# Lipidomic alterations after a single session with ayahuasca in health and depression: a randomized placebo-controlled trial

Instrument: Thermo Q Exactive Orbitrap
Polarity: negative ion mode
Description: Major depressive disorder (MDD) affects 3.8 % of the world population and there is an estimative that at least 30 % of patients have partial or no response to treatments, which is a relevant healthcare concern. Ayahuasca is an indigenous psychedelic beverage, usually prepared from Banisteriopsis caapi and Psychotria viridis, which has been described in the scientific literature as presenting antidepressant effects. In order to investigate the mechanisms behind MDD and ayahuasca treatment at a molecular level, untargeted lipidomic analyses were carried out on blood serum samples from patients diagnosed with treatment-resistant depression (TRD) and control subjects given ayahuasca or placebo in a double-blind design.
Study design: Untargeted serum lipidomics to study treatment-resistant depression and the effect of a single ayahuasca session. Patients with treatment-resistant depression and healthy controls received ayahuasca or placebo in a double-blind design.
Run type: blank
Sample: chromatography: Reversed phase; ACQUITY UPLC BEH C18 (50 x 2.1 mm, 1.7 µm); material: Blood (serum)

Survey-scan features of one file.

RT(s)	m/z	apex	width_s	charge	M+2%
20	316.8860	7.7e4	17	-	-
20	511.8098	7.5e4	18	-	-
20	149.0607	6.8e4	17	-	-
20	287.1505	5.9e4	11	-	-
20	173.0186	5.4e4	12	-	-
21	523.8403	1.1e5	11	-	-
21	427.8525	8.1e4	9	-	-
21	491.8510	7.3e4	7	-	-
21	403.1969	7.1e4	7	-	-
21	484.9133	7.0e4	15	-	-
21	414.8217	5.7e4	9	-	-
22	282.2521	1.1e5	14	-	-
22	213.0769	7.6e4	4	-	-
22	247.0457	6.3e4	7	-	-
22	358.9518	2.5e5	17	1	45
22	521.8434	1.7e5	15	-	-
22	467.3111	1.1e5	7	-	-
22	504.8304	9.2e4	17	-	-
22	431.9912	6.7e4	21	-	-
22	255.1240	6.0e4	23	-	-
23	426.8527	2.5e5	20	-	-
23	490.8513	2.1e5	17	-	-
23	413.8736	2.0e5	13	-	-
23	349.8752	1.7e5	20	-	-
23	551.7685	1.4e5	18	-	-
23	688.7130	1.3e5	24	1	60
23	350.8726	1.1e5	12	-	-
23	225.7960	9.6e4	24	-	-
23	550.8599	8.8e4	23	-	-
23	131.0614	8.1e4	35	-	-
23	375.1659	8.0e4	13	-	-
23	808.6461	6.2e4	10	-	-
23	169.1235	6.1e4	9	-	-
23	347.1710	6.0e4	10	-	-
24	598.8211	1.8e5	11	-	-
24	537.3466	1.4e5	6	-	-
24	552.7663	1.2e5	22	-	-
24	573.8051	1.0e5	28	-	-
24	331.1761	8.3e4	19	-	-
24	574.8029	8.0e4	21	-	-
24	259.0821	6.7e4	6	-	-
24	283.1917	6.6e4	25	-	-
24	402.9953	6.3e4	28	-	-
24	298.1566	6.2e4	10	-	-
24	628.7466	3.1e5	22	-	-
24	568.8281	1.0e5	15	-	-
24	285.2073	8.1e4	49	-	-
24	237.9575	6.3e4	11	-	-
25	406.9362	2.6e5	22	1	-
25	610.7895	1.4e5	24	-	-
25	766.6902	1.3e5	16	-	-
25	436.8583	1.0e5	26	-	-
25	310.9565	7.8e4	14	-	-
25	229.1081	7.6e4	61	-	-
25	413.8237	7.1e4	20	-	-
25	472.8823	6.8e4	8	-	-
25	259.1552	6.4e4	9	-	-
26	632.7716	9.5e4	8	-	-
26	247.0823	6.7e4	3	-	-
26	445.2439	6.4e4	24	-	-
27	236.9532	2.6e5	19	-	-
27	282.2521	7.2e4	52	-	-
27	223.0285	6.1e4	10	-	-
27	327.2541	5.9e4	17	-	-
27	393.9040	3.1e5	17	1	-
27	572.8054	2.1e5	30	-	-
27	376.9439	1.4e5	14	-	-
27	492.8484	1.3e5	23	-	-
27	315.9353	1.2e5	16	-	-
27	513.8381	8.7e4	17	-	-
27	529.8520	8.4e4	17	-	-
27	131.0350	7.7e4	31	-	-
27	472.8427	5.8e4	14	-	-
28	547.8629	2.5e5	12	1	-
28	237.9503	2.0e5	21	-	-
28	230.9347	1.1e5	17	-	-
28	394.8634	9.7e4	14	-	-
28	489.2477	6.4e4	5	-	-
28	249.1495	5.5e4	5	-	-
29	471.8824	1.4e5	11	-	-
29	519.2401	1.2e5	19	-	-
29	353.9488	7.8e4	15	-	-
29	886.6235	5.2e4	8	-	-
29	451.8750	1.8e5	16	-	-
29	296.9198	8.8e4	17	-	-
29	378.9408	7.4e4	23	-	-
29	364.9854	7.2e4	25	-	-
29	116.9345	5.7e4	16	-	-
29	219.0072	5.5e4	18	-	-
30	125.9000	1.6e5	5	-	-
30	377.0036	6.2e4	15	-	-
30	341.1961	5.9e4	4	-	-
31	375.8939	2.4e5	20	-	-
31	452.8730	1.3e5	17	-	-
31	453.8721	7.0e4	17	-	-
31	345.1554	5.7e4	8	-	-
31	259.0825	5.5e4	4	-	-
31	213.1133	5.4e4	27	-	-
31	173.0186	5.2e4	18	-	-
31	275.1501	5.1e4	5	-	-
32	458.0102	1.2e5	15	-	-
32	288.9157	1.1e5	5	-	-
32	183.0047	6.9e4	26	-	-
32	217.0718	6.8e4	4	-	-
32	167.0713	6.8e4	27	-	-
32	290.8835	5.9e4	25	-	-
32	470.8853	1.8e5	14	-	-
32	435.8609	1.6e5	31	-	-
32	625.8403	6.6e4	11	-	-
32	243.1601	6.5e4	46	-	-
33	188.8975	2.4e5	17	-	-
33	512.8385	1.6e5	32	-	-
33	253.1446	7.9e4	13	-	-
33	287.1501	6.3e4	4	-	-
33	213.0769	5.9e4	6	-	-
33	216.0086	5.7e4	17	-	-
34	433.9553	1.7e5	21	1	-
34	546.2591	1.5e5	15	-	-
34	494.8281	1.3e5	31	-	-
34	240.0590	7.6e4	23	-	-
34	150.9888	7.4e4	59	-	-
35	307.9932	2.7e5	26	1	-
35	385.9705	1.8e5	23	-	-
35	125.9001	1.6e5	5	-	-
35	190.8946	1.6e5	16	-	-
35	141.0111	1.1e5	10	-	-
35	470.8279	1.0e5	32	-	-
36	333.1556	5.8e4	12	-	-
37	130.9922	2.3e5	13	-	-
37	452.0723	7.9e4	27	-	-
37	294.1793	6.5e4	8	-	-
37	454.9810	5.2e4	7	-	-
38	125.9001	1.5e5	7	-	-
38	141.0114	1.3e5	8	-	-
38	175.9541	7.7e4	54	-	-
38	392.8507	7.0e4	13	-	-
38	389.1817	5.7e4	14	-	-
38	223.0284	5.1e4	9	-	-
38	315.1812	5.5e4	4	-	-
39	278.0006	3.3e5	118	-	-
41	345.1554	6.0e4	29	-	-
43	141.0106	2.4e5	11	-	-
43	357.9746	7.9e4	24	-	-
43	301.1655	5.5e4	13	-	-
43	113.0245	5.3e4	14	-	-
43	251.1483	5.3e4	13	-	-
43	115.0037	5.3e4	3	-	-
44	226.1449	5.7e4	18	-	-
45	364.9511	1.6e5	6	-	-
45	279.9178	1.5e5	4	-	-
45	300.2626	6.0e4	7	-	-
46	260.8735	6.6e4	3	-	-
46	125.9001	1.5e5	9	-	-
46	467.3138	8.7e4	5	-	-
46	116.9345	6.4e4	16	-	-
46	274.8970	5.9e4	9	-	-
46	141.0050	5.5e4	6	-	-
47	298.1564	5.4e4	16	-	-
47	194.9886	5.1e4	9	-	-
48	500.9704	6.7e4	26	-	-
48	197.1184	5.2e4	11	-	-
49	141.0243	1.9e5	75	-	-
49	127.9965	1.0e5	34	-	-
49	149.0607	6.9e4	21	-	-
49	364.9285	5.9e4	11	-	-
49	141.0215	3.4e5	11	-	-
49	418.9672	2.3e5	27	-	-
49	144.0277	2.0e5	7	-	-
49	140.9737	1.8e5	18	-	-
49	146.9597	1.3e5	80	-	-
49	301.1656	6.3e4	5	-	-
49	136.0166	6.0e4	10	-	-
50	143.9913	2.6e5	89	-	-
50	146.9718	1.2e5	19	-	-
50	578.8927	7.0e4	4	-	-
50	290.9060	5.9e4	7	-	-
50	818.5831	5.6e4	7	-	-
50	286.9510	5.5e4	10	-	-
50	169.1235	5.3e4	13	-	-
50	396.1462	5.3e4	13	-	-
51	181.0094	1.5e5	36	-	-
51	263.0125	1.1e5	21	-	-
51	445.2440	6.2e4	4	-	-
52	537.3470	2.6e5	5	-	-
52	209.0043	2.1e5	38	-	-
52	297.0078	1.4e5	30	-	-
52	356.9761	1.3e5	55	-	-
52	540.3210	9.9e4	4	-	-
52	327.0005	8.9e4	30	-	-
52	543.2844	8.1e4	24	-	-
52	398.9272	7.0e4	31	-	-
52	305.0593	6.9e4	19	-	-
52	127.0765	6.5e4	99	-	-
52	365.2673	6.5e4	4	-	-
52	442.2651	6.2e4	18	-	-
52	337.2362	5.9e4	6	-	-
52	242.1761	2.6e5	5	-	-
52	291.0077	2.0e5	31	-	-
52	469.0291	1.3e5	27	-	-
52	373.0104	9.9e4	19	-	-
